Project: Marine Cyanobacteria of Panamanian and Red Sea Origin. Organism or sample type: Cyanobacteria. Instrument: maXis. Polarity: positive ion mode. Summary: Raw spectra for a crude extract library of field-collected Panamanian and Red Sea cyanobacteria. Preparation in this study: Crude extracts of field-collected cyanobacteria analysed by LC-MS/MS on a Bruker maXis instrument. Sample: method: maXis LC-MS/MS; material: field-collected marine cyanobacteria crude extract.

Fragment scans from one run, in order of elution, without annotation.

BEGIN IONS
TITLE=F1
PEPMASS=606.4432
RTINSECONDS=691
217.1227 35
258.1468 23
259.1506 12
276.1603 25
322.1642 16
336.1791 15
434.2859 16
603.3810 10
604.4150 13
606.4354 100
END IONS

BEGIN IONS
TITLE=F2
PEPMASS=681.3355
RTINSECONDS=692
338.3404 10
339.3420 22
340.3469 14
479.2446 13
594.3167 15
603.2975 31
663.3227 22
677.4856 13
678.4843 10
681.3294 100
END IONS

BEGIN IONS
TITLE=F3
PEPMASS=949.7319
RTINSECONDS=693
374.2311 4
485.3557 4
486.3557 100
487.3604 36
488.3625 11
END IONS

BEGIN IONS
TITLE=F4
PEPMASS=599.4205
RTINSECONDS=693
145.1096 7
416.3319 7
424.2744 7
581.3791 7
584.4377 10
596.3627 12
596.5160 9
597.3088 19
597.4134 13
599.4117 100
END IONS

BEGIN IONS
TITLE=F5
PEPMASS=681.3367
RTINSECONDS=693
479.2412 26
480.2430 14
552.2707 21
565.2832 13
579.2902 16
590.2774 12
594.3188 46
595.3267 18
603.2972 11
681.3275 100
END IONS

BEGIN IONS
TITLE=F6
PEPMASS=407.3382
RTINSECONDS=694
123.1154 15
135.1109 11
137.1321 27
199.1456 11
231.2081 11
253.1077 21
312.3269 31
405.1980 11
405.3195 88
407.3339 100
END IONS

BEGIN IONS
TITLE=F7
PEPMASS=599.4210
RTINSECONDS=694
137.0318 13
189.1209 14
215.0966 15
315.1601 12
355.2541 13
580.4271 15
596.4511 12
596.5093 30
597.4144 23
599.4132 100
END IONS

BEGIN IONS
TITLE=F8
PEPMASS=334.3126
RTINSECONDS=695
109.0980 17
193.1606 18
197.1440 25
205.1603 23
240.2676 38
303.3193 26
321.3201 21
332.3298 100
END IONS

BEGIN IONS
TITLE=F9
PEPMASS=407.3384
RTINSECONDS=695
109.1008 23
149.0232 27
149.1314 21
151.1480 24
163.1450 23
199.1457 19
312.3245 87
355.3263 18
391.3900 17
405.3171 100
END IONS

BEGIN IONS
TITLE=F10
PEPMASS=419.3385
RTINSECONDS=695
138.1446 8
149.1288 19
150.1330 9
203.1805 11
215.1812 9
242.0775 8
369.3499 8
401.3376 9
417.3181 70
419.3334 100
END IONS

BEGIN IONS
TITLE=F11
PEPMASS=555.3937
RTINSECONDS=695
150.1062 39
151.0776 38
237.1143 52
329.2033 44
508.2071 39
552.4075 55
553.2752 100
553.3261 51
553.3827 56
553.4187 62
END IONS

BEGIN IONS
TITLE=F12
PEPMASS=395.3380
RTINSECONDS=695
109.1005 23
123.1160 33
145.1025 14
149.1320 24
157.1007 32
159.1154 18
338.3521 16
363.3571 23
393.2107 24
393.3182 100
END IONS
